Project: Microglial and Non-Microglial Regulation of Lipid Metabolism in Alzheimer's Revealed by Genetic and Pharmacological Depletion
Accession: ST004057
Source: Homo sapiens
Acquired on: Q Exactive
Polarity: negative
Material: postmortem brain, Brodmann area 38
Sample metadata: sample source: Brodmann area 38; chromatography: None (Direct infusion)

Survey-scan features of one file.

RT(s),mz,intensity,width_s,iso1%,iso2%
72,886.599,1.2e6,29,-,-
72,736.479,1.0e6,20,78,-
72,832.507,9.0e5,44,-,-
72,724.981,8.1e5,28,119,-
72,913.573,7.8e5,28,53,-
72,807.529,7.1e5,29,-,-
72,739.501,6.9e5,26,63,-
72,723.472,6.6e5,17,-,-
72,750.996,6.3e5,20,61,-
72,914.631,6.3e5,28,71,-
72,882.521,5.8e5,29,-,-
72,893.613,5.6e5,28,-,-
72,727.501,5.2e5,18,-,-
72,735.472,4.6e5,28,94,-
72,846.520,3.5e5,43,-,-
72,711.472,3.4e5,16,123,-
72,761.487,3.4e5,19,70,-
72,807.495,3.1e5,44,-,-
72,877.619,3.0e5,19,-,-
72,901.619,2.6e5,5,-,-
72,819.511,2.6e5,41,-,-
72,892.636,2.5e5,18,-,-
72,762.996,2.3e5,7,-,-
72,912.560,2.2e5,15,-,-
72,699.471,2.0e5,11,74,-
72,869.546,2.0e5,29,-,-
72,839.590,1.8e5,5,-,-
72,855.494,1.7e5,5,-,-
72,890.576,1.5e5,18,-,-
72,714.996,1.5e5,5,-,-
72,580.358,1.5e5,7,-,-
72,593.403,1.5e5,16,-,-
72,665.434,1.2e5,10,-,-
72,581.366,1.1e5,9,-,-
72,794.525,1.1e5,5,-,-
72,843.510,1.1e5,4,-,-
72,766.509,1.1e5,24,-,-
72,817.927,1.1e5,4,-,-
73,593.366,2.1e5,18,75,-
73,595.381,2.0e5,14,-,-
73,592.358,1.6e5,19,-,-
73,618.373,1.4e5,24,-,-
73,905.510,1.4e5,9,-,-
73,709.364,1.2e5,18,-,-
73,684.938,1.1e5,7,-,-
73,741.935,1.2e5,13,-,-
73,826.509,1.1e5,14,-,-
74,767.931,1.0e5,10,-,-
74,769.495,2.7e5,28,-,-
74,887.471,1.5e5,3,-,-
74,708.934,1.3e5,15,-,-
74,846.632,1.1e5,5,-,-
74,809.662,1.1e5,3,-,-
76,810.557,4.7e5,9,-,-
76,762.497,2.2e5,5,-,-
76,844.555,1.4e5,8,-,-
76,990.916,1.1e5,5,-,-
76,701.485,1.0e5,8,-,-
76,747.511,1.2e6,29,-,-
76,865.494,4.2e5,29,-,-
76,625.938,3.0e5,9,-,-
76,796.505,2.2e5,27,-,-
76,934.656,2.2e5,10,-,-
76,976.775,2.0e5,37,-,-
76,915.582,1.3e5,18,-,-
76,754.568,1.3e5,25,-,-
76,891.918,1.1e5,3,-,-
77,576.948,3.5e5,30,-,-
77,958.912,2.3e5,13,-,-
77,902.594,1.9e5,30,-,-
77,991.907,1.5e5,3,-,-
77,617.365,1.4e5,7,111,-
77,702.509,1.2e5,17,-,-
77,698.464,1.6e5,8,-,-
77,658.943,1.3e5,7,-,-
78,606.874,1.6e5,7,59,-
79,738.494,1.3e6,26,-,-
79,559.948,6.3e5,71,-,-
79,692.936,5.4e5,30,-,-
79,879.599,2.5e5,7,55,-
79,730.496,2.3e5,5,-,-
79,605.366,2.1e5,27,-,-
79,743.435,2.0e5,28,-,-
79,596.466,1.8e5,20,-,-
79,741.009,1.1e5,12,-,-
80,572.303,2.4e6,19,25,6
80,591.397,1.6e6,29,-,-
80,785.546,1.4e6,44,-,-
80,760.506,1.1e6,28,-,-
80,802.553,1.1e6,29,-,-
80,628.365,7.9e5,29,44,-
80,888.558,7.6e5,8,-,-
80,602.314,5.8e5,20,-,-
80,911.557,4.1e5,29,-,-
80,790.529,4.0e5,4,-,-
80,658.376,3.7e5,19,-,-
80,874.600,3.4e5,10,-,-
80,851.557,3.4e5,29,-,-
80,770.527,3.3e5,29,-,-
80,673.475,2.8e5,7,35,-
